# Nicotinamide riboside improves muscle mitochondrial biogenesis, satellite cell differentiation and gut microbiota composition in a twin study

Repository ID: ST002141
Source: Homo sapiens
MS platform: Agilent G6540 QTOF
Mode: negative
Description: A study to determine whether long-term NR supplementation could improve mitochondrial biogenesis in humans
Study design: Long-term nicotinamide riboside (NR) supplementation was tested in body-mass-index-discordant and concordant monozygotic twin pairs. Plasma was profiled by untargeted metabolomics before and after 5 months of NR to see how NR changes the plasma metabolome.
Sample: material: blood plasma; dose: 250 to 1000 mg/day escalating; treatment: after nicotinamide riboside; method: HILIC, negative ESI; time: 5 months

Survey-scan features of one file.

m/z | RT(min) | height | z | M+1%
376.991 | 4.95 | 1.0e3 | - | -
384.993 | 4.95 | 8.7e2 | - | -
314.991 | 4.96 | 8.3e2 | - | -
390.997 | 4.98 | 1.2e3 | - | -
296.997 | 4.98 | 1.0e3 | - | -
286.993 | 4.98 | 8.4e2 | - | -
652.997 | 4.98 | 8.2e2 | - | -
280.982 | 4.98 | 8.1e2 | - | -
434.997 | 4.99 | 8.3e2 | - | -
250.994 | 4.99 | 8.2e2 | - | -
523.001 | 5.00 | 9.9e2 | - | -
560.998 | 5.00 | 8.9e2 | - | -
424.995 | 5.00 | 8.4e2 | - | -
711.008 | 5.00 | 8.3e2 | - | -
388.998 | 5.00 | 8.1e2 | - | -
344.985 | 5.01 | 1.0e3 | - | -
738.999 | 5.01 | 9.6e2 | - | -
769.006 | 5.01 | 8.6e2 | - | -
538.999 | 5.01 | 8.5e2 | - | -
726.998 | 5.01 | 8.5e2 | - | -
552.994 | 5.01 | 8.5e2 | - | -
747.005 | 5.01 | 8.4e2 | - | -
488.992 | 5.01 | 8.3e2 | - | -
690.996 | 5.01 | 8.1e2 | - | -
206.103 | 5.01 | 7.9e2 | - | -
540.996 | 5.02 | 1.1e3 | - | -
420.996 | 5.02 | 1.1e3 | - | -
394.983 | 5.02 | 1.0e3 | - | -
318.988 | 5.02 | 1.0e3 | - | -
386.994 | 5.02 | 9.9e2 | - | -
500.996 | 5.02 | 9.9e2 | - | -
180.988 | 5.02 | 9.8e2 | - | -
604.999 | 5.02 | 9.5e2 | - | -
614.993 | 5.02 | 9.0e2 | - | -
371.001 | 5.02 | 8.5e2 | - | -
512.994 | 5.02 | 8.4e2 | - | -
579.001 | 5.02 | 8.4e2 | - | -
530.991 | 5.02 | 8.3e2 | - | -
821.015 | 5.02 | 8.2e2 | - | -
715.000 | 5.02 | 8.0e2 | - | -
417.001 | 5.02 | 8.0e2 | - | -
430.993 | 5.02 | 7.9e2 | - | -
490.994 | 5.03 | 1.1e3 | - | -
402.996 | 5.03 | 9.4e2 | - | -
751.002 | 5.03 | 8.2e2 | - | -
446.994 | 5.03 | 8.2e2 | - | -
374.992 | 5.04 | 1.3e3 | - | -
494.991 | 5.04 | 9.9e2 | - | -
384.936 | 5.04 | 9.7e2 | - | -
556.995 | 5.04 | 9.6e2 | - | -
484.997 | 5.04 | 9.5e2 | - | -
515.005 | 5.04 | 9.3e2 | - | -
259.001 | 5.04 | 9.2e2 | - | -
364.996 | 5.04 | 8.0e2 | - | -
483.000 | 5.05 | 1.1e3 | - | -
524.993 | 5.05 | 9.6e2 | - | -
370.993 | 5.05 | 9.1e2 | - | -
474.996 | 5.05 | 8.8e2 | - | -
316.948 | 5.06 | 1.0e3 | - | -
572.998 | 5.06 | 8.3e2 | - | -
291.004 | 5.06 | 8.3e2 | - | -
529.005 | 5.07 | 8.3e2 | - | -
568.999 | 5.07 | 8.0e2 | - | -
386.986 | 5.09 | 8.0e2 | - | -
384.991 | 5.10 | 1.0e3 | - | -
466.997 | 5.10 | 9.7e2 | - | -
584.997 | 5.10 | 9.4e2 | - | -
360.995 | 5.10 | 9.1e2 | - | -
632.995 | 5.10 | 8.4e2 | - | -
619.001 | 5.10 | 8.1e2 | - | -
502.995 | 5.10 | 7.9e2 | - | -
412.986 | 5.11 | 8.4e2 | - | -
346.995 | 5.11 | 8.4e2 | - | -
316.990 | 5.11 | 8.3e2 | - | -
554.998 | 5.12 | 8.7e2 | - | -
594.994 | 5.13 | 8.7e2 | - | -
432.997 | 5.14 | 9.9e2 | - | -
240.988 | 5.14 | 9.3e2 | - | -
493.001 | 5.14 | 8.2e2 | - | -
382.997 | 5.15 | 8.4e2 | - | -
574.992 | 5.15 | 8.1e2 | - | -
572.994 | 5.16 | 9.2e2 | - | -
473.004 | 5.16 | 8.0e2 | - | -
608.999 | 5.17 | 8.4e2 | - | -
518.997 | 5.18 | 1.2e3 | - | -
580.998 | 5.18 | 9.2e2 | - | -
631.001 | 5.18 | 8.6e2 | - | -
444.989 | 5.19 | 1.0e3 | - | -
528.994 | 5.19 | 8.9e2 | - | -
562.998 | 5.19 | 8.3e2 | - | -
719.001 | 5.19 | 8.3e2 | - | -
506.996 | 5.20 | 1.0e3 | - | -
444.984 | 5.20 | 1.0e3 | - | -
502.999 | 5.20 | 9.6e2 | - | -
304.990 | 5.20 | 9.5e2 | - | -
546.999 | 5.20 | 9.5e2 | - | -
380.995 | 5.20 | 9.5e2 | - | -
487.000 | 5.20 | 9.4e2 | - | -
332.998 | 5.20 | 8.8e2 | - | -
449.002 | 5.20 | 8.3e2 | - | -
749.004 | 5.20 | 8.2e2 | - | -
374.990 | 5.21 | 1.2e3 | - | -
396.994 | 5.21 | 9.2e2 | - | -
661.001 | 5.21 | 8.2e2 | - | -
316.990 | 5.22 | 9.1e2 | - | -
254.991 | 5.22 | 9.0e2 | - | -
863.006 | 5.22 | 8.0e2 | - | -
400.995 | 5.23 | 1.1e3 | - | -
540.993 | 5.23 | 9.8e2 | - | -
330.982 | 5.23 | 9.6e2 | - | -
478.994 | 5.23 | 9.0e2 | - | -
699.006 | 5.23 | 8.3e2 | - | -
448.995 | 5.23 | 8.3e2 | - | -
624.999 | 5.23 | 8.2e2 | - | -
354.982 | 5.24 | 1.2e3 | - | -
316.042 | 5.24 | 1.2e3 | - | -
647.004 | 5.24 | 1.1e3 | - | -
406.993 | 5.24 | 1.0e3 | - | -
663.007 | 5.24 | 9.5e2 | - | -
494.980 | 5.24 | 9.4e2 | - | -
314.990 | 5.24 | 8.8e2 | - | -
480.994 | 5.24 | 8.7e2 | - | -
709.003 | 5.24 | 8.6e2 | - | -
492.991 | 5.24 | 8.5e2 | - | -
256.987 | 5.24 | 8.2e2 | - | -
651.007 | 5.24 | 8.0e2 | - | -
394.986 | 5.25 | 1.1e3 | - | -
386.993 | 5.25 | 1.1e3 | - | -
422.999 | 5.25 | 1.1e3 | - | -
248.054 | 5.25 | 1.1e3 | - | -
416.996 | 5.25 | 1.1e3 | - | -
458.990 | 5.25 | 1.0e3 | - | -
532.997 | 5.25 | 1.0e3 | - | -
334.994 | 5.25 | 1.0e3 | - | -
464.996 | 5.25 | 9.6e2 | - | -
291.005 | 5.25 | 9.3e2 | - | -
616.996 | 5.25 | 8.9e2 | - | -
551.001 | 5.25 | 8.5e2 | - | -
378.996 | 5.25 | 8.4e2 | - | -
476.995 | 5.25 | 8.0e2 | - | -
372.997 | 5.27 | 1.0e3 | - | -
598.999 | 5.27 | 9.8e2 | - | -
693.002 | 5.27 | 9.5e2 | - | -
617.005 | 5.27 | 9.3e2 | - | -
498.998 | 5.27 | 9.0e2 | - | -
588.997 | 5.27 | 8.7e2 | - | -
552.997 | 5.27 | 8.3e2 | - | -
105.019 | 5.28 | 1.2e3 | - | -
747.001 | 5.28 | 8.2e2 | - | -
300.993 | 5.29 | 1.1e3 | - | -
418.996 | 5.29 | 1.1e3 | - | -
456.992 | 5.29 | 1.0e3 | - | -
470.999 | 5.29 | 9.6e2 | - | -
594.994 | 5.29 | 9.4e2 | - | -
548.999 | 5.29 | 9.2e2 | - | -
584.995 | 5.29 | 9.1e2 | - | -
670.997 | 5.29 | 8.4e2 | - | -
526.990 | 5.29 | 8.1e2 | - | -
436.995 | 5.30 | 1.1e3 | - | -
342.988 | 5.30 | 1.1e3 | - | -
516.998 | 5.30 | 8.9e2 | - | -
633.008 | 5.30 | 8.3e2 | - | -
312.986 | 5.30 | 8.1e2 | - | -
674.991 | 5.30 | 8.0e2 | - | -
240.991 | 5.31 | 1.1e3 | - | -
268.990 | 5.31 | 1.1e3 | - | -
102.956 | 5.31 | 1.1e3 | - | -
192.991 | 5.31 | 1.0e3 | - | -
181.061 | 5.31 | 9.6e2 | - | -
512.996 | 5.31 | 9.4e2 | - | -
437.001 | 5.31 | 8.9e2 | - | -
286.990 | 5.31 | 8.6e2 | - | -
426.987 | 5.32 | 1.1e3 | - | -
536.998 | 5.32 | 1.0e3 | - | -
597.000 | 5.32 | 1.0e3 | - | -
484.993 | 5.32 | 9.8e2 | - | -
629.001 | 5.32 | 9.5e2 | - | -
212.996 | 5.32 | 9.0e2 | - | -
107.035 | 5.32 | 8.7e2 | - | -
593.002 | 5.32 | 8.6e2 | - | -
634.999 | 5.32 | 8.4e2 | - | -
266.994 | 5.32 | 8.4e2 | - | -
601.002 | 5.32 | 8.3e2 | - | -
384.996 | 5.32 | 8.1e2 | - | -
648.997 | 5.32 | 8.0e2 | - | -
546.999 | 5.32 | 8.0e2 | - | -
472.999 | 5.33 | 1.3e3 | - | -
94.995 | 5.33 | 1.2e3 | - | -
338.998 | 5.33 | 1.1e3 | - | -
686.993 | 5.33 | 1.1e3 | - | -
131.035 | 5.33 | 1.1e3 | - | -
450.996 | 5.33 | 1.1e3 | - | -
298.994 | 5.33 | 9.8e2 | - | -
504.993 | 5.33 | 9.1e2 | - | -
587.001 | 5.33 | 9.1e2 | - | -
208.985 | 5.33 | 9.0e2 | - | -
422.993 | 5.33 | 8.5e2 | - | -
496.994 | 5.33 | 8.0e2 | - | -
295.054 | 5.34 | 9.6e2 | - | -
615.003 | 5.34 | 8.2e2 | - | -
